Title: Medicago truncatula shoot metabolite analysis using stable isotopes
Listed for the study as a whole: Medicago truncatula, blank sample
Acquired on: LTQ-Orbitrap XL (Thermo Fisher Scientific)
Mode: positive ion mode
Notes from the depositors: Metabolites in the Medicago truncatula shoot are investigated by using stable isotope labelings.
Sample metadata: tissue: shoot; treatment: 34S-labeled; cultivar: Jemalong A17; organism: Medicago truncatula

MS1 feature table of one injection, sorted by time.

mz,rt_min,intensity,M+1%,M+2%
473.202,24.40,2.9e5,19,-
353.144,24.40,2.8e5,21,-
577.247,24.40,2.6e5,-,-
377.181,24.40,2.4e5,19,-
580.246,24.40,2.2e5,53,-
490.228,24.40,1.9e5,20,-
1138.564,24.40,1.9e5,60,-
843.437,24.40,1.8e5,47,-
1353.632,24.40,1.5e5,66,-
297.109,24.40,1.3e5,-,-
251.149,24.40,1.2e5,-,-
769.161,24.40,1.0e5,38,-
1121.573,24.43,1.9e5,58,-
410.145,24.43,1.6e5,-,-
607.332,24.43,1.1e5,35,-
438.233,24.43,1.1e5,-,-
548.200,24.47,5.6e5,25,-
303.099,24.47,3.4e5,30,-
533.129,24.47,1.4e5,-,-
225.148,24.47,1.1e5,-,-
603.213,24.50,2.2e5,-,-
974.894,24.50,1.0e5,112,-
797.432,24.50,1.0e5,37,-
735.255,24.53,4.7e5,34,6
519.332,24.53,3.0e5,36,-
1407.604,24.53,2.7e5,72,28
929.474,24.53,2.0e5,48,15
153.958,24.53,2.0e5,-,-
154.070,24.53,1.2e5,-,-
501.321,24.53,1.2e5,39,-
431.189,24.53,1.1e5,-,-
1319.601,24.53,1.1e5,145,-
473.326,24.53,1.1e5,30,-
586.203,24.57,5.8e5,28,-
867.298,24.57,4.9e5,32,8
1386.124,24.57,3.9e5,47,-
1061.516,24.57,3.6e5,69,18
720.274,24.57,1.5e5,41,-
323.128,24.57,1.2e5,-,-
402.176,24.57,1.1e5,-,-
341.138,24.60,4.4e5,21,-
624.229,24.60,3.7e5,32,-
311.128,24.60,1.6e5,-,-
629.184,24.60,1.3e5,-,-
697.308,24.64,4.6e5,37,-
727.294,24.64,3.0e5,73,-
471.244,24.64,2.1e5,-,-
1415.633,24.64,2.1e5,-,-
493.226,24.64,1.9e5,-,-
608.201,24.64,1.8e5,-,-
282.097,24.64,1.6e5,-,-
247.108,24.64,1.4e5,-,-
434.202,24.64,1.3e5,-,-
177.149,24.64,1.0e5,-,-
368.192,24.68,2.3e5,-,-
373.147,24.68,1.6e5,-,-
476.249,24.72,6.2e5,24,-
558.276,24.72,3.5e5,-,-
481.205,24.72,2.8e5,-,-
712.272,24.72,2.7e5,32,-
175.148,24.72,2.7e5,-,-
665.282,24.72,2.1e5,32,-
734.254,24.72,1.6e5,-,-
563.231,24.72,1.3e5,-,-
215.573,24.72,1.3e5,-,-
231.050,24.72,1.2e5,-,-
542.214,24.72,1.1e5,-,-
473.202,24.72,1.1e5,32,-
249.060,24.72,1.1e5,-,-
481.192,24.75,4.2e5,26,-
743.314,24.75,3.5e5,35,-
574.239,24.75,2.6e5,-,-
593.212,24.75,2.2e5,27,-
161.154,24.75,1.5e5,-,-
537.255,24.75,1.4e5,-,-
1011.465,24.75,1.3e5,-,-
915.363,24.75,1.3e5,-,-
317.123,24.75,1.3e5,-,-
395.119,24.75,1.1e5,-,-
459.223,24.75,1.1e5,18,-
765.296,24.75,1.1e5,-,-
490.229,24.75,1.0e5,23,-
681.385,24.79,1.8e5,36,-
1028.492,24.79,1.8e5,42,-
525.210,24.79,1.4e5,-,-
507.114,24.82,1.2e5,-,-
1135.518,24.85,5.1e5,61,24
440.249,24.85,4.2e5,18,-
1416.629,24.85,4.1e5,73,31
913.407,24.85,3.1e5,49,-
502.265,24.85,2.9e5,30,-
209.154,24.85,2.2e5,14,-
421.186,24.85,1.9e5,-,-
947.378,24.85,1.6e5,129,-
989.459,24.85,1.4e5,53,-
1421.584,24.85,1.4e5,85,-
1003.475,24.85,1.3e5,-,-
476.180,24.85,1.2e5,44,-
477.103,24.85,1.0e5,-,-
474.234,24.89,7.0e5,22,-
